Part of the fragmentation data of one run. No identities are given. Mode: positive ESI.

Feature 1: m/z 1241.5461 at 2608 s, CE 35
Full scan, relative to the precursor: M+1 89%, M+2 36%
[428.006,54]; [494.693,74]; [535.828,52]; [616.494,71]; [669.942,97]; [792.135,138]; [901.520,149]; [1027.871,145]; [1067.455,205]; [1132.219,125]; [1140.471,469]; [1176.802,336]; [1179.490,87]; [1187.944,607]; [1194.728,276]; [1196.994,403]; [1208.204,405]; [1218.590,1000]; [1219.676,249]

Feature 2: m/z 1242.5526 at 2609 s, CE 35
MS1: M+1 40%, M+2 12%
[401.989,68]; [415.385,52]; [443.116,88]; [465.226,108]; [561.460,70]; [600.280,141]; [607.536,140]; [615.056,105]; [621.324,1000]; [648.509,98]; [680.412,240]; [799.039,113]; [807.692,67]; [842.364,366]; [957.414,187]; [958.345,90]; [969.124,62]; [1024.090,129]; [1110.514,205]; [1121.813,42]; [1125.906,50]; [1138.200,50]; [1138.934,73]; [1164.926,35]; [1196.793,301]; [1209.341,276]; [1210.209,52]; [1214.470,108]; [1215.332,93]; [1223.475,84]; [1233.707,172]

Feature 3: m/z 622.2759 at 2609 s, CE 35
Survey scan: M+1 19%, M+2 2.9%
[533.344,37]; [561.284,1000]; [562.261,456]; [563.274,33]; [589.274,118]; [590.254,50]; [593.321,275]; [594.325,133]

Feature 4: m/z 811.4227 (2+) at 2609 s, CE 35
[665.810,59]; [666.474,80]; [680.105,526]; [681.084,87]; [722.585,95]; [723.413,38]; [727.679,48]; [736.587,1000]; [737.470,170]; [787.932,123]; [788.612,70]; [793.509,86]; [801.829,77]; [994.400,40]; [1065.474,71]; [1066.501,38]; [1164.514,137]; [1165.525,112]; [1166.599,33]; [1221.517,62]; [1222.547,39]

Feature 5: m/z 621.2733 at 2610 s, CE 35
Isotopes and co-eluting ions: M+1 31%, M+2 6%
[533.247,48]; [561.266,1000]; [562.314,215]; [589.246,95]; [593.284,292]; [594.381,57]

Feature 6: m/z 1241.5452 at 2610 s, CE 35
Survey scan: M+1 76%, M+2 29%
[412.255,61]; [492.455,608]; [567.271,108]; [607.571,290]; [647.560,125]; [650.113,207]; [652.845,113]; [743.483,301]; [781.732,56]; [882.283,118]; [950.605,113]; [968.493,99]; [1032.451,77]; [1111.908,92]; [1179.316,371]; [1212.795,548]; [1218.476,850]; [1222.951,1000]; [1223.882,625]; [1232.327,137]

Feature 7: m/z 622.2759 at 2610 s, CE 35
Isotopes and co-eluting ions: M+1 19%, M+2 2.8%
[533.301,44]; [561.316,1000]; [562.285,492]; [563.279,42]; [589.275,104]; [590.276,45]; [593.323,267]; [594.326,143]

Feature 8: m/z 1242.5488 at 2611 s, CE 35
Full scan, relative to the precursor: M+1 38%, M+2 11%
[401.049,52]; [447.507,68]; [523.143,30]; [593.576,82]; [619.489,179]; [621.460,1000]; [648.586,340]; [948.283,35]; [1054.446,88]; [1101.264,39]; [1122.365,44]; [1138.277,95]; [1153.687,39]; [1182.703,48]; [1191.773,55]; [1192.488,338]; [1198.068,121]; [1205.740,40]; [1207.088,179]; [1209.715,33]; [1210.599,62]; [1214.431,90]; [1224.452,67]; [1225.114,105]

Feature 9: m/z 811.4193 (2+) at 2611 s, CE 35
[666.042,104]; [680.060,458]; [681.020,120]; [722.674,127]; [727.638,35]; [736.581,1000]; [737.490,214]; [787.907,94]; [788.596,122]; [792.826,35]; [793.585,62]; [801.709,66]; [994.528,38]; [1065.416,81]; [1164.619,174]; [1165.609,102]; [1221.533,63]; [1222.565,30]

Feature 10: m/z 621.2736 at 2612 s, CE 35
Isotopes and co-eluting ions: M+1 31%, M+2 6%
[533.336,49]; [561.319,1000]; [562.385,212]; [589.227,105]; [593.350,265]; [594.371,63]

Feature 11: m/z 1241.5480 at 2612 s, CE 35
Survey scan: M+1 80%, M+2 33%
[473.850,59]; [549.355,236]; [573.239,88]; [624.408,108]; [730.051,332]; [931.951,257]; [937.278,318]; [961.401,130]; [1043.712,122]; [1055.912,147]; [1123.178,525]; [1130.599,262]; [1149.626,392]; [1180.705,247]; [1195.247,141]; [1203.404,175]; [1208.384,427]; [1209.657,1000]; [1222.290,134]; [1222.958,858]

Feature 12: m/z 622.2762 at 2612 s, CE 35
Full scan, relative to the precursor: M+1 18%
[533.297,44]; [561.347,1000]; [562.286,556]; [563.318,50]; [589.266,113]; [590.373,52]; [593.331,256]; [594.309,180]

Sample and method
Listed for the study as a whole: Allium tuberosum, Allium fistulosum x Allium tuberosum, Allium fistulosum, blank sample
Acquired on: LTQ-FT (Thermo Fisher Scientific)
Sample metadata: organism: Allium fistulosum x Allium tuberosum; tissue: leaf; cultivar: Nakamidori
Data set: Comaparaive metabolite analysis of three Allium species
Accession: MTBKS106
